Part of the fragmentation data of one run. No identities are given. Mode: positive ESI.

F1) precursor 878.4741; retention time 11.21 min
strong (>30%): 344.1812 70.0644 226.1184 340.1608
medium (5-30%): 197.1293 86.0958 878.4772 653.3584 654.3672 843.4767 217.1343 101.0717 200.1402 183.1137 229.1189 325.1871 456.2696 227.1036

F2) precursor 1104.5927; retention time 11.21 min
strong (>30%): 1104.5950
medium (5-30%): 1094.6041 344.1810 1095.1090 227.1035 991.0362 990.5386 70.0644 199.1093 200.1380 991.5370 819.4454 982.0165 926.4849 1094.0989 819.9553 928.4884 229.1571

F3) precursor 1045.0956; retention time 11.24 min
strong (>30%): 344.1825 1036.0829 1036.5837 926.4840 227.1029 1037.0898 583.3218 70.0648 345.1847 927.4880
medium (5-30%): 342.1815 199.1084 211.1445 245.1126 1037.5842 229.1196 455.2678 409.2431

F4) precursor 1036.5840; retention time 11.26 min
strong (>30%): 1036.5847 344.1827
medium (5-30%): 926.4867 227.1023 927.4884 583.3257 345.1850 199.1073 70.0639 751.4300 229.1176 342.1809 638.3496 455.2656 928.4894 247.1283 864.4971 584.3256

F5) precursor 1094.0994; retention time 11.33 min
strong (>30%): 1094.1017 344.1821 926.4938 638.3501 927.4877 583.3245 342.1831
medium (5-30%): 70.0642 227.1035 229.1178 199.1061 360.1968 472.2384 472.3036 517.3073 197.1295 427.2715 345.1856

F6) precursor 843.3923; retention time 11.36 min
strong (>30%): 843.3907 70.0644
medium (5-30%): 359.2059 72.0800 603.3226 527.2920 604.3351 407.2079 484.2496 110.0775 718.3806 771.4077 337.1716 136.0758 393.1884 506.2702 526.2870 703.3849

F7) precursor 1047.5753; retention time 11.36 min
strong (>30%): 1047.5715 1037.5856
medium (5-30%): 344.1796 227.1021 86.0957 183.1483 199.1077 990.5274 228.1062 345.1845 639.3540 391.2371 245.1113 991.0348 901.3325 1038.5793 126.0571 71.0702

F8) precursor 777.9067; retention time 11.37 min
strong (>30%): 70.0657 169.1333 607.3442 197.1279 508.2750 86.0955 345.1832 120.0820
medium (5-30%): 577.3057 87.1010 229.1584 629.3255 583.3244 509.2749 227.1098 310.1390 671.8650 292.1303

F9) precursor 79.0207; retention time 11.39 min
strong (>30%): 63.9971 79.0205
medium (5-30%): 62.0177 46.9937
weak (<5%): 61.0106 62.9892

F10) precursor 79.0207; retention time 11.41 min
strong (>30%): 63.9974 79.0206
medium (5-30%): 46.9943 48.9731 61.0105 62.9899

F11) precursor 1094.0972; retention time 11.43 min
strong (>30%): 1094.0974 344.1827 926.4895 583.3232 927.4923
medium (5-30%): 227.1027 229.1183 866.4579 199.1076 933.5261 345.1848 342.1834 326.1708 1032.5947 555.3270 120.0803 427.2680 620.3386

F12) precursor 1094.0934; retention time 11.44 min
strong (>30%): 1094.0955 344.1820 926.4869
medium (5-30%): 101.0716 227.1048 199.1081 345.1843 229.1201 70.0637 927.4895 583.3221 1032.5938 455.2654 342.1775 472.2336 555.3333 537.3049 326.1749

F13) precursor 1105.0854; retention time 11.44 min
strong (>30%): 1105.0851 1095.0979
medium (5-30%): 583.3374 70.0651 918.9974 437.2963 991.0322 183.1091 86.1052 991.5389 183.1481 537.3052 235.1555 638.3502 229.1557 349.1706 479.2040 818.9490

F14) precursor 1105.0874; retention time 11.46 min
strong (>30%): 1105.0896 245.1120 1095.6057
medium (5-30%): 344.1802 991.5266 167.1236 308.2025 84.0468 905.8173 334.0659 940.5079 944.5594 991.4338 1093.5909 583.3314 927.4939 353.0982 487.1401

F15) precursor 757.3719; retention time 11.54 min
strong (>30%): 70.0645 344.1827
medium (5-30%): 227.1022 267.1335 199.1081 102.0563 118.0852
weak (<5%): 511.2508

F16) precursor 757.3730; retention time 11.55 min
strong (>30%): 70.0644 344.1822
medium (5-30%): 227.1021 267.1347 84.0443 345.1845 268.1360
weak (<5%): 414.2015 199.1085 228.1070

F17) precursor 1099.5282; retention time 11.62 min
strong (>30%): 70.0644 155.0808 594.3212
medium (5-30%): 595.3273 365.2174 127.0859 183.1497 230.1140 337.2289 198.1226 660.3009 314.1804 136.0748 344.1829 359.1657 473.2717 339.1347 776.4229

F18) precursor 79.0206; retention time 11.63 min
strong (>30%): 63.9973 79.0208
medium (5-30%): 61.0104 62.9892 46.9935

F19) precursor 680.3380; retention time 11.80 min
strong (>30%): 214.0608 327.1453
medium (5-30%): 70.0643 211.1424 212.1477 116.0705 242.0557 72.0820 281.1384 243.0604 157.0627 183.1486 326.2069 87.0541 215.0623 74.0580 232.0721 355.1430

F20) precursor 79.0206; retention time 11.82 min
strong (>30%): 63.9973 79.0209
medium (5-30%): 61.0104 46.9941 62.9892

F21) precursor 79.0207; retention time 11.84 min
strong (>30%): 63.9971 79.0203
medium (5-30%): 46.9950 61.0106 62.0183 60.9668 77.0369 65.4787 60.9758
weak (<5%): 60.4810

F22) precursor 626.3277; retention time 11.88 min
strong (>30%): 160.0508 273.1350 70.0648 211.1442 188.0463 301.1313
medium (5-30%): 183.1488 326.2068 116.0715 178.0617 398.1829 229.1544 161.0515 177.1147 86.0977 206.0569 227.1039 274.1414

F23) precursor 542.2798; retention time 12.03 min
strong (>30%): 70.0638 213.0859 183.1504
medium (5-30%): 136.0763 185.0931 312.1575 58.0416 155.0803 71.0684 81.0367 86.0951 245.1284 144.0775 266.1166 111.0741 120.0794 406.1410 141.1006

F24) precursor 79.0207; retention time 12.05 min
strong (>30%): 63.9972 79.0208
medium (5-30%): 61.0098 62.0180 46.9939 62.9900

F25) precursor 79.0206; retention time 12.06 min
strong (>30%): 63.9974 79.0204
medium (5-30%): 62.0182 48.9733 46.9944 61.0103 62.9895

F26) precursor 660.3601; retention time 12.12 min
strong (>30%): 660.3658 70.0643 170.0907
medium (5-30%): 86.0587 137.0778 86.0956 136.0775 461.2171 419.1671 331.6708 564.8087 224.1129 305.1609 131.0705 468.9570 212.1405 433.7334 203.1152

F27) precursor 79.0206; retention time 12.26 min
strong (>30%): 63.9973 79.0209
medium (5-30%): 61.0100 62.0175 62.9893

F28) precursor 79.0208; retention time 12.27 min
strong (>30%): 63.9971
medium (5-30%): 79.0211 61.0103 62.9908 62.0183
weak (<5%): 48.9736

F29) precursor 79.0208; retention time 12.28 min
strong (>30%): 63.9975 79.0204
medium (5-30%): 61.0098 62.0174 46.9942

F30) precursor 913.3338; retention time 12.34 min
strong (>30%): 468.1672 369.0630
medium (5-30%): 469.1711 343.0839 370.0663 470.1695

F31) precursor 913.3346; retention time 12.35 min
strong (>30%): 468.1675 369.0629
medium (5-30%): 469.1718 343.0847 370.0670
weak (<5%): 470.1699

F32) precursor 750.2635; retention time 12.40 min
strong (>30%): 468.1661 369.0626 343.0831
medium (5-30%): 469.1726 370.0672 306.0953 490.1496 305.0850 469.1991 70.0667 470.1642
weak (<5%): 344.0851 721.7440 55.0541 581.5671

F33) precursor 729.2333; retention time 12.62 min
strong (>30%): 499.1432 275.0649 517.1519 70.9794 500.1459 223.0441 269.0473
medium (5-30%): 225.0607 193.0314 239.0397 501.1437 241.0535 197.9990 518.1567 70.0634 86.0993 310.0694 614.2554

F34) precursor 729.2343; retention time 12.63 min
strong (>30%): 499.1427 500.1448 517.1516 70.9796 275.0642 223.0453
medium (5-30%): 239.0396 221.0278 518.1606 224.0495 501.1499 195.0486 56.9637 259.0670 372.0295 69.0687 88.0588 127.0877

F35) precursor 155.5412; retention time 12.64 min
strong (>30%): 115.0554 152.0615
medium (5-30%): 63.0222 110.9745 62.0149 74.0135 77.0380 56.9643 75.0225 153.0677 116.0559 103.0568 141.0690 89.0410 86.0151 87.0233 128.0647 142.0760

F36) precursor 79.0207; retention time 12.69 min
strong (>30%): 63.9972
medium (5-30%): 79.0208 48.9732 62.9897 61.0092 46.9943
weak (<5%): 64.9737

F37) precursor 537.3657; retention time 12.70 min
strong (>30%): 250.1783
medium (5-30%): 310.1774 251.1821 169.0760 70.0649

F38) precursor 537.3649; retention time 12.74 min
strong (>30%): 250.1779 310.1791
medium (5-30%): 251.1817 70.0654 311.1788 136.0636
weak (<5%): 69.0700 159.0669 169.0763 239.0840

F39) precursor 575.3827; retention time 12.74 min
strong (>30%): 288.1960 159.0678 270.1851
medium (5-30%): 289.1992 172.0781 160.0731 158.0602 184.0775 185.0825 70.0661 186.0911

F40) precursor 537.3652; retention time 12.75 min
strong (>30%): 250.1781 310.1802
medium (5-30%): 169.0758 251.1825 138.0930 311.1786 193.0796 153.0414 240.0958 248.1215 329.1470 363.0317 154.0699 249.1470 259.1331 172.0753 295.1869 396.2270

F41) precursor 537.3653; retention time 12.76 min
strong (>30%): 250.1788
medium (5-30%): 310.1774 169.0773 70.0659 136.0695 251.1793 98.0053 184.0201 275.0667 473.6815 318.9094 105.0497 199.9670 79.0528 136.0600 311.1774 442.1434 133.0749

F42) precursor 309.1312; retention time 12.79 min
strong (>30%): 309.1309
medium (5-30%): 57.0692 260.1313 84.0454 278.1866 290.1459 235.0957 171.1122 103.0552 61.0100 135.0036
weak (<5%): 188.0780

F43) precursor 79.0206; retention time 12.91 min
strong (>30%): 63.9974 79.0202
medium (5-30%): 62.9903 61.0084 46.9940
weak (<5%): 64.9673 62.0198

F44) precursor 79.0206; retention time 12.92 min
strong (>30%): 63.9975 79.0207
medium (5-30%): 61.0101 62.9893 62.0183 45.9853

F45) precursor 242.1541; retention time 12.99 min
strong (>30%): 242.1539 184.0754
medium (5-30%): 185.0819 168.0798 159.0687 183.0679 172.0756
weak (<5%): 167.0730 186.0911 156.0805 145.0516 169.0835 129.0712 158.0587 166.0645 128.0637 154.0667 155.0715

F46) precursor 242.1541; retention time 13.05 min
strong (>30%): 242.1546 184.0758
medium (5-30%): 185.0827 168.0807 159.0678 183.0680 167.0732
weak (<5%): 156.0810 172.0760 186.0898 129.0698 130.0650

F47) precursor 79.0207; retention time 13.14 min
strong (>30%): 63.9967 79.0197
medium (5-30%): 62.9898 60.9767 77.0412 62.0175 48.9724
weak (<5%): 49.7697

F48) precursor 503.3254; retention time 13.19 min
strong (>30%): 244.1703 260.1659 159.0682
medium (5-30%): 172.0755 261.1689 245.1728 160.0722
weak (<5%): 144.0437 158.0586

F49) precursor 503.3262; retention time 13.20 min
strong (>30%): 244.1697 260.1648 159.0684
medium (5-30%): 245.1742 160.0720 172.0751 261.1680
weak (<5%): 173.0839

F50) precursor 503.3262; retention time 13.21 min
strong (>30%): 244.1698 159.0682 260.1648
medium (5-30%): 245.1728 172.0754 261.1687 162.0553 158.0596
weak (<5%): 144.0446 160.0721

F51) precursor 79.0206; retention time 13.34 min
strong (>30%): 63.9973 79.0210
medium (5-30%): 61.0105 62.0179 48.9735 46.9946

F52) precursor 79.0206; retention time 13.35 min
strong (>30%): 63.9975 46.9939 79.0208
medium (5-30%): 62.0178 61.0103 62.9899 47.9647 48.9728 45.9871

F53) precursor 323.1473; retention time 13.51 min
strong (>30%): 323.1477
medium (5-30%): 251.1258 206.0265 205.1116 89.0563 160.0227 128.0546 190.0297 110.0757 109.1008 172.0429 152.9447
weak (<5%): 84.0823 105.0692 172.0773 196.1053 221.0060 111.9896

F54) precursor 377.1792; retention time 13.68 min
strong (>30%): 377.1787
medium (5-30%): 174.0608 242.2128 287.1354 93.0729 196.0681 121.0653 276.9048 331.2050 337.2011 162.0535 340.2266 214.2132 242.9430 194.0825
weak (<5%): 184.0828 232.0822

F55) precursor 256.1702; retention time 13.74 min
strong (>30%): 256.1704
medium (5-30%): 183.0685 198.0924 199.1005 172.0759 184.0749 159.0690 154.0650 145.0521
weak (<5%): 200.1059 130.0658 170.0583 196.0766 155.0723 105.0330 158.0598 185.0818 86.0957

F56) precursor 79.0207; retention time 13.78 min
strong (>30%): 63.9971 79.0209
medium (5-30%): 61.0097 62.0180 46.9937 67.9931 48.9739 47.9668 76.9967
weak (<5%): 65.4763

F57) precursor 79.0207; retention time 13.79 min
strong (>30%): 63.9974 79.0212
medium (5-30%): 46.9952 61.0101 62.0183 62.9897 60.9749
weak (<5%): 69.4860

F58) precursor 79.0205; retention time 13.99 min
strong (>30%): 63.9974 79.0211
medium (5-30%): 61.0103 67.9931 48.9739 65.4771 52.0263 45.9848
weak (<5%): 62.9881

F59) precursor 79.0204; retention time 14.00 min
strong (>30%): 63.9971 79.0207
medium (5-30%): 61.0105 46.9943 62.9881 45.9866 54.4962 48.9735

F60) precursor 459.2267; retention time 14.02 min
strong (>30%): 286.1807 160.0746
medium (5-30%): 287.1835 159.0658 120.0424 186.0559 298.1844 158.0601 145.0524 124.0774 57.0713 137.0731 174.0557 184.0748 189.0997 172.0763
weak (<5%): 70.0648 217.9337

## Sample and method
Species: Pseudomonas aeruginosa
Instrument: timsTOF Pro
Study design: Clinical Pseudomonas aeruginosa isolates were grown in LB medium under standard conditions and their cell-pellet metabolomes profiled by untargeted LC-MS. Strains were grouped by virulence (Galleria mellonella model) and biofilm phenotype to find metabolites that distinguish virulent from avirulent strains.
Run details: material: bacterial cell pellet; strain: isolate F2030; extract: methanol; time: grown to OD600 about 2; method: reversed-phase C18 LC-MS, ESI positive, timsTOF Pro; medium: LB medium
Study: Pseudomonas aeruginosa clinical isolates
